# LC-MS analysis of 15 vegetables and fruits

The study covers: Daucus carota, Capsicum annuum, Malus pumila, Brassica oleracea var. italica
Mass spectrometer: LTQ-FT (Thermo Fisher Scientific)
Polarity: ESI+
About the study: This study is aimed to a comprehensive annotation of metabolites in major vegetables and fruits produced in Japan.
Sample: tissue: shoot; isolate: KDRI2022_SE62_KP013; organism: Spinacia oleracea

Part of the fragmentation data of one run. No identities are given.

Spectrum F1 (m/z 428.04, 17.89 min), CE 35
strong (>30%): 135.91 348.10
medium (5-30%): 298.46 299.13 409.93 410.54
weak (<5%): 232.06 278.80 315.12 392.34

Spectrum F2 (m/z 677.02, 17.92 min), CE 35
strong (>30%): 347.15 381.91 483.12 484.73 545.12 547.77 560.83 578.91 657.02 659.11

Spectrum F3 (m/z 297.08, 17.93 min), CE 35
strong (>30%): 280.95
medium (5-30%): 279.02
weak (<5%): 251.02

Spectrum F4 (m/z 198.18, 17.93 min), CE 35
strong (>30%): 68.90 80.87 82.97 94.93 96.96 106.96 113.91 121.02 180.01 180.96

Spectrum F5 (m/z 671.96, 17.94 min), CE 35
strong (>30%): 386.17 479.95 542.53 572.78 653.22
medium (5-30%): 462.28 498.03 573.76 628.21 650.85

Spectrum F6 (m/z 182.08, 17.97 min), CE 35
strong (>30%): 164.90
medium (5-30%): 135.90

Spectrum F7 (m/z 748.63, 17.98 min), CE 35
strong (>30%): 599.82 650.87
medium (5-30%): 229.28 351.10 557.13 558.19 596.91 630.27 686.38 728.06

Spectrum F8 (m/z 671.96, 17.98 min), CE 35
strong (>30%): 415.40 480.06 542.83 572.86 654.02
medium (5-30%): 583.89 655.36

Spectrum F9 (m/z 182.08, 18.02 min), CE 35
strong (>30%): 164.91
medium (5-30%): 135.93

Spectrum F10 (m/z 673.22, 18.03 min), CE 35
strong (>30%): 468.88 480.81 537.75 538.96 568.10 574.84 655.09 656.17
medium (5-30%): 442.66 522.88

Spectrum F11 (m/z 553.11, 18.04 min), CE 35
strong (>30%): 423.82 493.15 520.88
medium (5-30%): 326.87 331.96 333.29 360.80 388.26 508.70 543.74

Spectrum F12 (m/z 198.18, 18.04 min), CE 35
strong (>30%): 68.87 80.85 82.83 92.93 94.88 96.87 106.97 110.78 120.98 180.00
